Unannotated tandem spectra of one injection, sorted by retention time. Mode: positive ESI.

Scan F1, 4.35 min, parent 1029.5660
126.023 (9), 215.133 (4), 274.136 (5), 460.243 (7), 462.264 (26), 463.224 (5), 463.261 (11), 464.267 (4), 478.258 (16), 479.275 (9), 480.276 (93), 481.282 (24), 482.263 (4), 496.203 (5), 496.272 (100), 497.275 (40), 498.284 (27), 499.291 (8), 514.278 (15), 515.288 (5), 516.285 (5), 1027.561 (5)

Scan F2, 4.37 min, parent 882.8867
126.022 (5), 231.059 (5), 250.118 (41), 251.125 (5), 273.066 (7), 381.157 (13), 388.096 (44), 389.101 (6), 438.182 (12), 462.262 (4), 473.186 (22), 478.256 (6), 480.270 (8), 496.269 (22), 497.273 (8), 501.180 (66), 502.186 (18), 525.208 (5), 572.219 (86), 573.221 (18), 574.230 (9), 582.231 (12), 643.253 (100), 644.258 (28), 645.254 (7), 696.277 (7), 756.332 (48), 757.342 (28), 758.346 (5), 811.306 (30), 812.305 (17), 813.306 (6), 855.408 (38), 856.416 (14), 857.409 (5)

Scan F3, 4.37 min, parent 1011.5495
478.261 (10), 480.280 (6), 496.270 (100), 497.275 (25), 498.278 (18), 499.287 (6), 991.522 (5), 1011.536 (5)

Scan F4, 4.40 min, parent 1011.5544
126.021 (5), 335.236 (4), 337.251 (9), 460.248 (21), 461.250 (4), 462.264 (100), 463.266 (19), 464.279 (68), 465.280 (17), 478.257 (41), 479.262 (13), 480.275 (85), 481.277 (18), 482.286 (12), 496.268 (78), 497.275 (18), 498.284 (87), 499.286 (18), 500.293 (4), 514.281 (27), 515.287 (5), 516.297 (28), 517.304 (5)

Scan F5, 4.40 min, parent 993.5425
126.023 (5), 337.249 (7), 354.178 (4), 460.245 (20), 461.252 (7), 462.266 (32), 463.272 (13), 464.280 (68), 465.283 (15), 466.299 (5), 478.257 (22), 479.258 (13), 480.270 (26), 481.278 (6), 482.292 (8), 496.272 (100), 497.273 (14), 498.282 (64), 499.286 (14), 500.293 (6), 516.299 (7)

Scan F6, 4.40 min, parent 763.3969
337.249 (11), 462.264 (100), 463.266 (27), 464.277 (25), 465.283 (5), 480.274 (71), 481.278 (21), 482.278 (6), 496.272 (8), 498.285 (62), 499.286 (16), 500.289 (5), 516.294 (34), 517.304 (8)

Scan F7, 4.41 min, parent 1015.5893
337.250 (9), 462.264 (100), 463.268 (30), 464.276 (17), 480.274 (76), 481.279 (22), 482.281 (7), 498.286 (58), 499.288 (18), 500.289 (5), 516.295 (27), 517.297 (8)

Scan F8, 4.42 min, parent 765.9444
337.250 (9), 462.264 (100), 463.267 (29), 464.271 (17), 465.280 (4), 480.274 (71), 481.280 (23), 482.271 (5), 498.285 (63), 499.287 (18), 516.296 (37), 517.299 (11), 518.299 (5)

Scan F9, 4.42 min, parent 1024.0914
462.265 (43), 463.268 (13), 464.277 (7), 480.274 (47), 481.276 (14), 496.268 (7), 498.285 (81), 499.289 (29), 500.297 (5), 516.296 (100), 517.299 (27), 518.299 (15), 1013.583 (6), 1014.565 (5), 1015.589 (36), 1016.592 (28), 1017.594 (11), 1018.578 (4)

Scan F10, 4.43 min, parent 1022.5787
229.158 (5), 462.265 (42), 463.269 (11), 480.274 (61), 481.288 (16), 482.274 (8), 498.287 (89), 499.286 (23), 500.282 (16), 516.296 (100), 517.299 (42), 518.299 (17), 519.305 (5), 1015.593 (43), 1016.589 (21), 1017.607 (13), 1018.609 (7), 1019.572 (6)

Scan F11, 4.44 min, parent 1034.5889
337.251 (6), 462.265 (100), 463.268 (31), 464.268 (9), 480.276 (94), 481.279 (29), 482.278 (9), 498.287 (99), 499.290 (31), 500.288 (10), 516.297 (51), 517.300 (17), 518.299 (6), 1013.579 (4), 1031.588 (34), 1032.590 (23), 1034.590 (4)

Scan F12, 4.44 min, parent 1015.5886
337.243 (8), 462.195 (7), 462.265 (100), 463.268 (35), 464.260 (7), 465.258 (6), 480.277 (68), 481.276 (16), 498.288 (78), 499.291 (25), 500.292 (5), 516.294 (33), 517.295 (11), 1015.578 (6)

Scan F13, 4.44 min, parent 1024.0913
337.249 (5), 462.268 (57), 463.264 (13), 465.264 (7), 478.271 (5), 480.272 (63), 481.278 (22), 482.281 (11), 496.274 (7), 498.291 (68), 499.283 (23), 500.284 (7), 516.224 (5), 516.294 (100), 517.307 (31), 518.299 (10), 538.285 (11), 712.873 (6), 762.924 (6), 998.541 (6), 1008.594 (5), 1013.578 (5), 1015.598 (51), 1016.580 (6), 1016.636 (9), 1017.594 (11), 1018.473 (7), 1020.501 (5)

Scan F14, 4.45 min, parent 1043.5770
462.267 (47), 463.263 (10), 464.270 (4), 480.275 (35), 481.278 (22), 498.286 (50), 499.285 (18), 500.294 (6), 501.304 (4), 516.218 (6), 516.293 (60), 517.298 (22), 518.305 (8), 533.323 (27), 534.326 (11), 538.280 (24), 539.268 (9), 1013.572 (6), 1031.464 (4), 1031.584 (100), 1032.473 (5), 1032.596 (54), 1033.594 (29), 1034.533 (4), 1034.595 (13)

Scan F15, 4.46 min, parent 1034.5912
337.251 (6), 462.266 (100), 463.269 (32), 464.267 (9), 480.276 (92), 481.280 (28), 482.278 (9), 498.286 (99), 499.290 (32), 500.288 (10), 516.296 (54), 517.300 (16), 518.298 (6), 1013.577 (4), 1031.587 (43), 1032.591 (28), 1034.591 (6)

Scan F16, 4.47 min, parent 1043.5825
462.266 (38), 463.271 (12), 464.279 (5), 480.276 (41), 481.276 (11), 483.275 (5), 498.286 (54), 499.283 (19), 500.289 (9), 501.290 (5), 516.248 (6), 516.298 (79), 517.304 (20), 518.304 (6), 533.318 (37), 534.335 (4), 535.333 (4), 538.277 (26), 539.280 (8), 540.283 (5), 787.385 (6), 1031.587 (100), 1032.478 (5), 1032.588 (74), 1033.515 (8), 1033.601 (33), 1034.587 (13)

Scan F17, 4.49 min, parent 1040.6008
462.265 (28), 463.264 (6), 464.257 (5), 480.275 (32), 481.282 (7), 482.300 (6), 498.285 (53), 499.288 (12), 500.291 (5), 501.278 (4), 516.299 (43), 517.232 (8), 517.302 (17), 518.281 (6), 533.325 (31), 534.328 (12), 538.281 (30), 539.287 (4), 540.271 (8), 1014.566 (5), 1031.590 (100), 1032.591 (68), 1033.608 (34), 1034.580 (8), 1035.592 (9), 1036.587 (6), 1037.604 (5)

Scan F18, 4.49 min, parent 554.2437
174.089 (5), 186.100 (6), 187.070 (4), 214.159 (4), 215.131 (7), 233.159 (4), 251.193 (4), 274.114 (4), 282.154 (4), 283.166 (4), 285.133 (4), 379.187 (5), 454.262 (5), 464.686 (4), 518.219 (5), 536.221 (5), 536.245 (6), 537.233 (10), 554.243 (100)

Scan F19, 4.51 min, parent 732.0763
147.077 (13), 215.105 (5), 227.105 (4), 244.129 (100), 245.129 (9), 315.164 (13), 328.179 (4), 337.244 (5), 462.267 (15), 463.270 (5), 480.287 (5)

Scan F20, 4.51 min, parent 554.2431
104.051 (5), 104.068 (4), 104.095 (6), 120.082 (8), 159.094 (6), 171.111 (5), 175.121 (5), 217.162 (5), 229.119 (6), 248.118 (7), 254.153 (4), 337.200 (5), 375.139 (4), 462.251 (5), 500.172 (7), 518.214 (9), 536.165 (7), 536.232 (16), 537.221 (7), 554.245 (100)

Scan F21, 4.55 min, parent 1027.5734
462.266 (32), 463.268 (5), 480.276 (49), 481.280 (7), 498.288 (92), 499.290 (14), 516.299 (100), 517.300 (14), 1013.577 (7)

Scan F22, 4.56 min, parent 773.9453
337.250 (10), 462.265 (100), 463.270 (29), 464.268 (9), 480.276 (70), 481.279 (20), 482.281 (7), 498.286 (71), 499.288 (20), 500.290 (7), 516.296 (39), 517.299 (11)

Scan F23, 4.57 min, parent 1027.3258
462.268 (24), 463.270 (5), 480.277 (53), 481.279 (5), 498.288 (100), 499.291 (14), 516.299 (94), 517.304 (13), 1013.581 (6)

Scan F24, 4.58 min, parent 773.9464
337.252 (8), 462.265 (100), 463.270 (28), 464.265 (7), 480.275 (69), 481.280 (22), 482.280 (6), 498.287 (69), 499.290 (20), 500.288 (7), 516.297 (39), 517.299 (13), 518.302 (4)

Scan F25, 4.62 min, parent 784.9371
129.103 (4), 337.251 (9), 413.258 (5), 462.266 (84), 463.269 (27), 464.272 (7), 465.277 (5), 480.278 (66), 481.282 (13), 498.290 (54), 499.289 (7), 516.297 (25), 517.296 (4), 520.268 (11), 538.192 (6), 538.281 (100), 539.209 (5), 539.286 (32), 540.293 (14), 541.269 (5)

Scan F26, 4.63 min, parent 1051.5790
227.137 (5), 229.167 (4), 417.210 (5), 462.265 (48), 463.269 (14), 480.275 (38), 481.277 (11), 498.173 (4), 498.291 (64), 499.295 (13), 516.301 (100), 517.305 (21), 518.162 (7), 518.298 (5), 519.295 (4), 533.319 (43), 534.327 (11), 535.260 (4), 535.332 (7), 538.277 (43), 539.290 (9), 540.278 (10), 737.353 (5), 1013.566 (5), 1031.459 (6), 1031.581 (81), 1032.460 (6), 1032.593 (61), 1033.596 (27), 1034.574 (6), 1034.634 (4), 1035.557 (6), 1035.642 (6), 1047.561 (5), 1048.616 (5)

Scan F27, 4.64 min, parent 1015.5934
126.026 (7), 204.088 (7), 205.082 (6), 213.166 (6), 230.108 (5), 247.156 (9), 326.239 (5), 337.250 (12), 359.153 (6), 381.154 (5), 413.267 (5), 439.243 (7), 462.266 (100), 463.270 (37), 464.218 (6), 464.264 (12), 480.192 (6), 480.277 (82), 481.288 (34), 482.277 (13), 483.295 (7), 498.292 (82), 499.296 (25), 500.297 (12), 501.237 (10), 502.268 (8), 503.324 (6), 516.299 (50), 517.303 (14), 519.301 (6), 538.267 (15), 554.252 (6), 578.325 (6), 756.484 (6), 758.905 (7), 1013.576 (10)

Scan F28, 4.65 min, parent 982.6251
120.083 (5), 229.154 (5), 244.138 (4), 263.137 (5), 334.130 (4), 337.252 (23), 338.255 (7), 373.206 (4), 406.160 (5), 413.267 (5), 462.269 (100), 463.212 (4), 463.271 (41), 464.267 (14), 474.221 (4), 475.172 (6), 480.279 (73), 481.288 (29), 482.279 (11), 498.230 (7), 498.290 (49), 499.289 (15), 500.283 (5), 516.221 (4), 516.299 (28), 517.309 (6), 518.305 (6), 538.278 (6), 894.498 (5)

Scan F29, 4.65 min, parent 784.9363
120.084 (6), 129.100 (10), 171.108 (8), 196.099 (6), 199.182 (11), 203.118 (6), 213.167 (6), 226.121 (10), 227.173 (9), 228.176 (6), 229.122 (8), 229.156 (11), 235.155 (6), 243.170 (11), 284.198 (6), 326.194 (6), 340.257 (10), 376.159 (7), 428.241 (7), 429.190 (7), 435.215 (6), 462.267 (100), 463.267 (24), 464.268 (8), 480.282 (41), 481.298 (12), 482.273 (9), 498.298 (34), 499.287 (19), 500.291 (6), 516.292 (13), 520.283 (11), 538.278 (74), 539.290 (23), 540.281 (16), 618.355 (7)

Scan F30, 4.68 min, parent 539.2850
84.082 (7), 86.097 (10), 110.072 (12), 120.081 (8), 129.103 (10), 130.067 (6), 130.104 (8), 136.072 (8), 148.004 (100), 149.003 (6), 159.079 (7), 159.095 (8), 185.134 (5), 199.107 (5), 227.101 (6), 227.156 (5), 229.161 (7), 272.169 (6), 284.148 (7), 337.253 (11), 338.253 (10), 339.267 (7), 340.172 (6), 359.232 (13), 377.244 (11), 378.254 (6), 395.252 (13), 396.260 (7), 413.259 (28), 414.279 (6), 484.247 (24), 485.251 (9), 502.261 (24), 504.274 (7), 520.262 (9), 521.278 (10)

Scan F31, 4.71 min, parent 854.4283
115.085 (12), 173.123 (7), 208.056 (6), 215.135 (8), 216.102 (7), 218.095 (6), 218.119 (9), 229.151 (8), 260.108 (8), 261.165 (6), 263.137 (100), 302.149 (11), 304.168 (8), 337.258 (6), 338.252 (10), 361.190 (6), 373.177 (8), 414.256 (8), 433.260 (8), 462.267 (53), 463.276 (24), 464.275 (14), 480.276 (41), 482.283 (15), 498.289 (15), 499.271 (6), 507.098 (7), 517.302 (6), 520.272 (9), 534.323 (7), 538.291 (8), 539.267 (7), 681.700 (6), 742.442 (6), 745.418 (7), 854.418 (9)

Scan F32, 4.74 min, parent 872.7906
120.080 (11), 147.073 (5), 185.094 (8), 201.122 (5), 227.178 (5), 229.124 (9), 229.158 (12), 242.147 (5), 251.102 (5), 260.102 (5), 260.157 (5), 263.138 (10), 298.173 (8), 316.185 (100), 317.199 (12), 337.247 (11), 355.256 (6), 358.132 (5), 446.246 (5), 462.215 (7), 462.265 (46), 463.262 (19), 464.260 (5), 472.248 (5), 480.280 (24), 481.274 (11), 482.282 (6), 487.244 (6), 494.259 (6), 498.284 (10), 514.307 (5), 520.264 (12), 538.289 (6), 555.263 (5), 566.317 (5), 870.404 (7)

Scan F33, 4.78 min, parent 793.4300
120.076 (12), 126.018 (11), 199.107 (10), 199.180 (25), 215.139 (17), 227.174 (69), 228.140 (10), 228.176 (19), 229.153 (14), 263.139 (69), 264.143 (13), 281.221 (21), 326.243 (100), 327.247 (24), 367.249 (14), 397.311 (17), 419.236 (10), 425.310 (46), 426.319 (15), 462.268 (42), 463.273 (13), 475.287 (18), 480.279 (20), 489.298 (17), 500.380 (11), 514.306 (16), 516.302 (10), 532.315 (37), 533.321 (20), 538.277 (11), 560.378 (12), 561.380 (14), 580.791 (11), 588.378 (56), 589.374 (25), 793.425 (17)

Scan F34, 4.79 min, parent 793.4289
199.140 (7), 199.178 (18), 201.123 (8), 227.138 (7), 227.174 (71), 229.160 (7), 263.101 (8), 263.136 (55), 264.140 (13), 326.240 (85), 327.242 (19), 362.204 (8), 387.228 (11), 397.313 (8), 401.218 (7), 419.226 (32), 420.229 (9), 425.308 (56), 426.309 (13), 462.260 (22), 475.288 (12), 476.300 (7), 485.243 (7), 489.308 (21), 490.299 (9), 504.312 (22), 514.293 (17), 515.317 (8), 532.307 (100), 533.317 (28), 543.364 (8), 560.374 (22), 580.781 (10), 588.373 (37), 589.373 (11), 793.429 (11)

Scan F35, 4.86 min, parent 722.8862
86.094 (18), 110.071 (8), 120.082 (8), 129.103 (18), 136.073 (7), 155.081 (6), 159.074 (6), 169.098 (14), 173.119 (6), 187.070 (78), 188.068 (8), 215.145 (9), 229.150 (7), 230.145 (8), 243.167 (6), 244.132 (10), 254.150 (25), 260.198 (14), 272.158 (31), 273.160 (13), 282.140 (12), 300.153 (100), 301.153 (9), 351.206 (9), 351.720 (6), 375.223 (12), 379.194 (7), 397.209 (13), 488.315 (8), 502.287 (8), 520.301 (12), 563.326 (10), 573.314 (24), 573.809 (27), 574.306 (10), 722.881 (24)

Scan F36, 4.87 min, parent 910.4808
120.082 (8), 145.100 (6), 208.180 (7), 215.133 (8), 219.107 (6), 229.151 (6), 232.128 (11), 233.145 (9), 245.185 (18), 258.112 (7), 270.173 (6), 280.167 (23), 302.106 (6), 369.310 (7), 411.256 (7), 429.270 (100), 430.272 (30), 445.246 (16), 446.235 (7), 462.273 (14), 480.275 (7), 502.290 (10), 504.302 (7), 520.307 (33), 521.305 (10), 522.269 (8), 522.315 (6), 576.327 (6), 578.308 (17), 579.319 (6), 580.325 (7), 581.356 (7), 603.246 (6), 793.401 (7), 832.422 (10), 848.923 (7)

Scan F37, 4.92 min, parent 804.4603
86.097 (21), 120.080 (9), 130.067 (8), 150.059 (6), 186.121 (6), 187.113 (6), 197.128 (8), 201.117 (6), 227.141 (7), 229.116 (15), 229.155 (22), 232.129 (9), 244.129 (7), 272.128 (13), 272.161 (100), 273.165 (20), 328.151 (6), 341.181 (6), 345.156 (6), 376.255 (8), 398.253 (8), 401.172 (11), 402.167 (8), 431.273 (7), 462.261 (18), 487.220 (6), 500.230 (8), 506.245 (6), 520.280 (10), 521.312 (7), 523.341 (6), 563.299 (6), 580.333 (6), 605.783 (6), 615.298 (6), 766.128 (6)

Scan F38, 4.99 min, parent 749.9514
464.279 (100), 465.283 (33), 466.283 (8), 482.289 (27), 483.294 (8), 484.293 (5), 500.301 (5)

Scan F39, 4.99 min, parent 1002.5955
464.278 (100), 465.283 (29), 466.279 (8), 482.290 (100), 483.294 (29), 484.292 (11), 500.300 (52), 501.303 (16), 502.304 (4), 981.586 (8), 982.584 (4), 999.597 (38), 1000.603 (23), 1002.594 (6)

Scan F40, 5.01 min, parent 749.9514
464.282 (100), 465.285 (31), 466.282 (10), 482.292 (32), 483.296 (9), 500.303 (7)

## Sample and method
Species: Mus musculus
Instrument: maXis
Study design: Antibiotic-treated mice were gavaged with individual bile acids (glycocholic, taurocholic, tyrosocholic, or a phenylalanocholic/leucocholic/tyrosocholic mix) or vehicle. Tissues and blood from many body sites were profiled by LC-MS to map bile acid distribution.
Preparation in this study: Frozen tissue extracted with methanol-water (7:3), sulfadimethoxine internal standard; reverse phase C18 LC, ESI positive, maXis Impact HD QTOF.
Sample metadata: material: duodenum; method: C18 reverse phase, ESI positive, maXis Impact HD; extract: methanol-water (7:3); health: healthy; background: antibiotic treated (ampicillin, vancomycin, neomycin, metronidazole); treatment: gavage of Tyrosocholic acid
Dataset: Antibiotic Mice All Tissue
MassIVE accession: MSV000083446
